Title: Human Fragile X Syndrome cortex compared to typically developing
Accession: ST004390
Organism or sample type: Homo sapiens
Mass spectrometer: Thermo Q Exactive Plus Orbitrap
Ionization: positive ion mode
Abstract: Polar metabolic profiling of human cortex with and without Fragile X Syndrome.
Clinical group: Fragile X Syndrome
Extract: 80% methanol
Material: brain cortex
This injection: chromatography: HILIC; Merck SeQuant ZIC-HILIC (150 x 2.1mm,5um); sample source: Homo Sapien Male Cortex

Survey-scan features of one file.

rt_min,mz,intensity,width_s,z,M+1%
7.40,574.094,2.1e5,23,-,-
7.40,380.112,1.7e5,25,-,-
7.40,243.098,8.2e4,12,-,-
7.40,331.208,7.8e4,23,-,-
7.40,74.098,5.3e4,12,-,-
7.42,402.094,1.5e5,16,-,-
7.42,472.240,1.4e5,20,-,-
7.42,261.108,1.2e5,16,-,-
7.42,279.101,1.2e5,62,-,-
7.42,101.108,9.3e4,38,-,-
7.42,219.027,8.7e4,16,-,-
7.42,147.022,8.5e4,14,-,-
7.42,227.102,7.0e4,16,-,-
7.42,241.180,6.3e4,19,-,-
7.42,316.284,6.0e4,19,-,-
7.42,95.086,5.7e4,22,-,-
7.42,156.150,4.6e4,12,-,-
7.42,73.085,4.4e4,13,-,-
7.45,299.171,3.0e5,16,-,-
7.47,291.021,1.7e5,19,-,-
7.47,344.090,1.6e5,17,-,-
7.47,168.077,9.9e4,19,-,-
7.47,285.013,8.3e4,15,-,-
7.47,130.086,7.7e4,42,-,-
7.47,347.017,7.5e4,6,-,-
7.47,215.223,5.6e4,15,-,-
7.47,286.238,5.3e4,10,-,-
7.47,334.140,4.7e4,10,-,-
7.49,173.021,2.8e5,16,-,-
7.49,160.060,2.2e5,16,-,-
7.49,180.087,2.1e5,15,-,-
7.49,204.098,1.6e5,36,-,-
7.49,125.038,8.0e4,33,-,-
7.49,155.010,7.8e4,15,-,-
7.49,115.087,7.8e4,23,-,-
7.49,145.050,7.6e4,15,-,-
7.49,112.076,7.6e4,23,-,-
7.49,306.159,6.7e4,10,-,-
7.49,127.039,6.0e4,15,-,-
7.49,749.007,5.7e4,15,-,-
